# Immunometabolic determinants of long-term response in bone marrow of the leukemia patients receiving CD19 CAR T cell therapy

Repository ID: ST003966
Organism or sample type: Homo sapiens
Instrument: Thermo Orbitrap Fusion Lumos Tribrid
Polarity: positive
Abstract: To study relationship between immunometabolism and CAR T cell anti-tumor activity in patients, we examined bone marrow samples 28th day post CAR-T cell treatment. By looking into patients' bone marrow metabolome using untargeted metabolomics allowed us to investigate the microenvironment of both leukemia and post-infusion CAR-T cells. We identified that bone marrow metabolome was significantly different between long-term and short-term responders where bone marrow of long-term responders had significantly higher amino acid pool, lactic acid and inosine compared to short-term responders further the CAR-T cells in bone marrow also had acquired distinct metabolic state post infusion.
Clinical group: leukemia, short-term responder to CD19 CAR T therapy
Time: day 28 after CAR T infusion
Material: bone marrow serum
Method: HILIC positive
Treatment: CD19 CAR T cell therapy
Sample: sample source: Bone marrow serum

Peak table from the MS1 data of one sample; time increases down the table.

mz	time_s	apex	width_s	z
132.0444	86	1.1e6	5	-
416.2281	86	5.9e5	2	-
256.0751	86	5.5e5	4	-
487.3359	86	4.4e5	3	-
664.4556	86	2.8e5	7	-
416.2855	87	1.9e6	2	-
158.0600	87	7.2e5	5	-
94.0651	87	2.2e5	15	-
79.0417	87	6.9e5	5	-
108.0807	87	4.6e5	4	-
141.1022	87	3.8e5	5	-
86.0600	87	3.4e5	9	-
193.0948	88	2.0e6	4	-
219.0765	88	1.4e6	12	-
80.0495	88	1.3e6	5	-
96.0808	88	7.3e5	4	-
460.3113	88	6.9e5	3	-
156.1131	88	6.2e5	31	-
172.1097	88	5.9e5	5	-
336.3259	88	2.5e5	15	-
82.0651	88	2.2e5	6	-
762.5897	88	1.8e5	4	-
124.0758	88	2.0e6	3	-
314.2175	88	1.0e6	3	-
297.1908	88	7.2e5	3	-
179.1179	88	2.9e5	17	-
362.1576	88	2.9e5	45	-
102.0913	88	2.4e5	9	-
498.3787	88	2.3e5	5	-
781.5548	88	1.9e5	5	-
74.0964	90	1.6e6	13	-
504.3382	90	3.7e5	3	-
198.1851	90	2.8e5	6	-
415.2539	90	2.3e5	8	-
96.0443	90	2.3e5	6	-
226.1803	90	2.1e6	5	1
244.1908	90	1.6e6	4	-
118.0862	90	5.2e5	11	-
390.1118	90	5.0e5	4	-
346.2221	90	4.1e5	10	-
